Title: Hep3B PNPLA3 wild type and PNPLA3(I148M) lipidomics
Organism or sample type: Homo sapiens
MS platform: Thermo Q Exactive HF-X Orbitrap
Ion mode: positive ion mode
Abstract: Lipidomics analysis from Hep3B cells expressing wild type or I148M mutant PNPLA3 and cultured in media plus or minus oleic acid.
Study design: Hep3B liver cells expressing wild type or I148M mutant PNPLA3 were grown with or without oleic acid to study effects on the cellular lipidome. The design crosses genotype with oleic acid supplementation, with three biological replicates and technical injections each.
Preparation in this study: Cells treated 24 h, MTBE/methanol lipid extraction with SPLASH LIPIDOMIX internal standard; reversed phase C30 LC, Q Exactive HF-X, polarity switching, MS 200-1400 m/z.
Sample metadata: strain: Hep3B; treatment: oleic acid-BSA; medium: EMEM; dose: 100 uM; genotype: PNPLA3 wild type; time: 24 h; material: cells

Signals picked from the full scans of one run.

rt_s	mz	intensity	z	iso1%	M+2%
1179	1647.4420	2.1e6	-	-	-
1180	820.8107	5.6e6	1	55	-
1180	862.7831	3.0e6	1	78	-
1180	813.9061	2.6e6	-	-	-
1180	827.6570	2.3e6	-	-	-
1180	814.8985	1.8e6	-	-	-
1180	788.2131	1.2e6	-	-	-
1181	1602.3798	5.1e6	1	100	52
1181	1628.3944	4.8e6	1	118	76
1181	851.7530	3.3e6	-	-	-
1181	1619.3566	2.1e6	-	-	-
1181	205.1807	1.6e6	-	-	-
1181	801.3130	1.2e6	-	-	-
1181	496.4205	1.2e6	-	-	-
1181	1644.3672	1.2e6	-	-	-
1182	520.5087	2.7e6	-	-	-
1182	1576.3672	1.9e6	1	127	-
1182	579.5251	1.9e6	-	-	-
1182	302.7909	1.7e6	-	-	-
1182	803.7122	1.0e6	-	-	-
1183	1545.3954	6.1e6	1	93	63
1183	214.3955	3.7e6	-	-	-
1183	882.7541	3.4e6	-	-	-
1183	815.6516	2.9e6	1	67	-
1183	684.6108	2.4e6	-	-	-
1183	211.6901	1.5e6	-	-	-
1183	821.1626	1.5e6	-	-	-
1183	820.2951	1.5e6	-	-	-
1183	773.6628	2.4e6	-	-	-
1183	889.8027	1.8e6	-	-	-
1183	205.1860	1.7e6	-	-	-
1183	211.6844	1.6e6	-	-	-
1183	205.4365	1.4e6	-	-	-
1183	205.4318	1.4e6	-	-	-
1183	556.4414	1.3e6	-	-	-
1184	868.6862	3.7e6	1	53	-
1184	1654.4126	3.2e6	1	154	77
1184	384.3255	1.4e6	-	-	-
1184	211.9405	1.3e6	-	-	-
1184	438.3783	1.3e6	-	-	-
1184	703.6544	1.3e6	-	-	-
1184	854.7247	1.3e6	-	-	-
1185	903.7829	4.5e6	1	43	-
1185	829.7277	2.3e6	-	-	-
1185	211.9354	1.3e6	-	-	-
1186	927.7407	7.2e6	1	70	26
1186	623.5024	3.8e6	1	34	-
1186	943.7142	3.1e6	-	-	-
1186	1680.4283	3.0e6	-	-	-
1186	978.8114	2.5e6	-	-	-
1186	1682.4375	2.3e6	-	-	-
1186	669.6250	1.6e6	-	-	-
1186	702.5363	1.5e6	-	-	-
1186	1461.0496	1.4e6	-	-	-
1187	901.7249	6.5e6	1	69	-
1187	1777.5172	3.7e6	1	125	-
1187	888.7985	2.8e6	-	-	-
1187	952.7991	2.5e6	1	70	-
1187	1801.5216	2.4e6	-	-	-
1187	917.6992	2.3e6	-	-	-
1187	918.7017	2.2e6	-	-	-
1187	839.5968	2.1e6	-	-	-
1187	854.0026	2.0e6	-	-	-
1187	597.4872	1.7e6	-	-	-
1187	914.8155	1.6e6	1	58	-
1187	302.7942	1.5e6	-	-	-
1187	1758.4670	1.5e6	-	-	-
1187	339.2889	1.4e6	-	-	-
1187	1673.4628	1.2e6	-	-	-
1188	879.7335	3.3e6	1	63	-
1188	214.3914	3.1e6	-	-	-
1188	1707.4465	2.3e6	1	61	-
1188	1732.4560	1.7e6	-	-	-
1188	855.0182	1.5e6	-	-	-
1188	719.6483	1.4e6	-	-	-
1188	302.7882	1.1e6	-	-	-
1188	496.4208	1.1e6	-	-	-
1188	218.1884	1.0e6	-	-	-
1189	1267.1587	2.7e6	1	91	-
1189	1462.0561	1.2e6	-	-	-
1190	867.6829	5.3e6	-	-	-
1190	1681.4333	3.9e6	-	-	-
1190	1250.1360	3.5e6	1	82	-
1190	853.7157	3.2e6	-	-	-
1190	218.1937	1.0e6	-	-	-
1191	1638.4622	1.7e6	-	-	-
1191	840.5879	1.5e6	-	-	-
1191	246.1009	1.3e6	-	-	-
1191	946.8407	1.0e6	-	-	-
1192	985.8796	2.9e6	-	-	-
1192	552.5055	1.8e6	-	-	-
1192	784.7297	1.5e6	-	-	-
1192	1472.0396	1.2e6	-	-	-
1192	893.6986	4.1e6	1	71	-
1192	865.2823	1.8e6	-	-	-
1192	683.6562	1.8e6	-	-	-
1192	880.3533	1.6e6	-	-	-
1192	724.6040	1.6e6	-	-	-
1192	1733.4614	1.1e6	-	-	-
1192	866.2713	1.1e6	-	-	-
1192	725.6869	1.0e6	-	-	-
1192	663.6404	7.5e5	-	-	-
1193	914.7766	6.9e6	1	59	-
1193	929.7973	3.1e6	1	35	-
1193	1730.5158	1.5e6	-	-	-
1193	881.3694	1.2e6	-	-	-
1194	919.7127	4.4e6	1	62	-
1194	954.8105	4.3e6	-	-	-
1194	888.7616	3.1e6	-	-	-
1194	1759.4823	1.1e6	-	-	-
1195	599.5027	6.3e6	1	47	-
1195	1423.0356	5.0e6	1	71	56
1195	1754.5230	3.2e6	1	108	-
1195	855.7428	1.8e6	-	-	-
1195	627.5338	1.8e6	-	-	-
1195	290.2685	1.0e6	-	-	-
1196	1004.8257	6.9e6	1	80	26
1196	969.7297	6.4e6	1	67	33
1196	990.8433	2.7e6	1	65	-
1196	940.3145	2.2e6	-	-	-
1197	1803.5344	5.0e6	1	137	94
1197	1879.5711	3.8e6	1	144	99
1197	931.7734	2.9e6	1	85	-
1197	237.1958	1.6e6	-	-	-
1197	1718.5160	1.5e6	-	-	-
1197	874.7255	1.5e6	-	-	-
1197	237.2023	1.4e6	-	-	-
1198	1853.5512	6.1e6	1	120	70
1198	649.5182	5.9e6	1	49	-
1198	1765.5230	5.4e6	1	138	91
1198	1739.5056	5.3e6	1	130	-
1198	1777.5219	3.6e6	1	159	107
1198	1791.5375	3.1e6	1	120	62
1198	687.6303	3.0e6	-	-	-
1198	509.4560	2.4e6	-	-	-
1198	964.8262	1.8e6	-	-	-
1198	717.6131	1.3e6	-	-	-
1198	452.3936	1.2e6	-	-	-
1198	1460.0422	1.0e6	-	-	-
1198	664.4560	9.1e5	-	-	-
1199	563.5028	6.9e6	1	41	-
1199	943.7140	5.3e6	1	63	-
1199	1828.5399	5.0e6	1	97	-
1199	589.5180	4.8e6	1	45	-
1199	978.8110	4.1e6	1	71	-
1199	1714.4923	3.2e6	1	160	-
1199	623.5025	3.1e6	-	-	-
1199	1625.4607	2.8e6	1	105	61
1199	1663.4738	2.5e6	1	152	76
1199	214.3917	2.5e6	-	-	-
1199	658.5095	1.9e6	-	-	-
1199	906.7593	1.8e6	-	-	-
1199	230.6921	1.4e6	-	-	-
1199	584.4726	1.3e6	-	-	-
1199	579.5247	1.0e6	-	-	-
1200	561.4870	6.0e6	1	50	-
1200	813.6931	4.6e6	1	47	26
1200	1652.4797	3.5e6	1	65	-
1200	551.5030	3.5e6	1	36	-
1200	917.7982	2.2e6	-	-	-
1200	1679.4971	1.8e6	-	-	-
1200	1458.0386	1.7e6	-	-	-
1200	704.6292	1.5e6	-	-	-
1200	968.8816	1.4e6	-	-	-
1200	1638.4615	1.3e6	-	-	-
1200	1499.0669	1.3e6	1	105	-
1201	839.7092	7.2e6	1	73	21
1201	890.7782	4.0e6	1	49	-
1201	1689.4879	3.6e6	1	112	76
1201	1742.5226	3.0e6	-	-	-
1201	901.7260	3.0e6	1	86	-
1201	537.4876	2.4e6	1	45	-
1201	855.6834	1.5e6	1	67	-
1202	962.8163	2.7e6	1	91	-
1202	868.6869	1.5e6	-	-	-
1202	496.4196	1.2e6	-	-	-
1202	915.8111	1.0e6	-	-	-
1202	868.1971	7.0e5	-	-	-
1202	1449.0509	6.9e6	1	91	-
1202	865.7255	5.7e6	1	68	22
1202	852.7136	2.6e6	-	-	-
1202	916.7921	2.5e6	-	-	-
1202	1459.0437	2.1e6	-	-	-
1202	853.4367	7.8e5	-	-	-
1202	571.4588	6.6e5	-	-	-
1203	902.8118	4.2e6	-	-	-
1203	891.7401	3.1e6	1	77	-
1203	587.5029	1.8e6	-	-	-
1203	759.6719	1.7e6	-	-	-
1203	419.3149	1.6e6	-	-	-
1203	942.8115	1.6e6	-	-	-
1203	707.6044	8.8e5	-	-	-
1203	602.5220	8.8e5	-	-	-
1204	881.6993	2.2e6	-	-	-
1204	724.6043	1.8e6	-	-	-
1204	760.5825	1.6e6	-	-	-
1204	1432.0242	1.2e6	1	104	-
1204	282.2786	9.6e5	-	-	-
1204	234.0967	8.3e5	-	-	-
1204	1747.4779	7.5e5	-	-	-
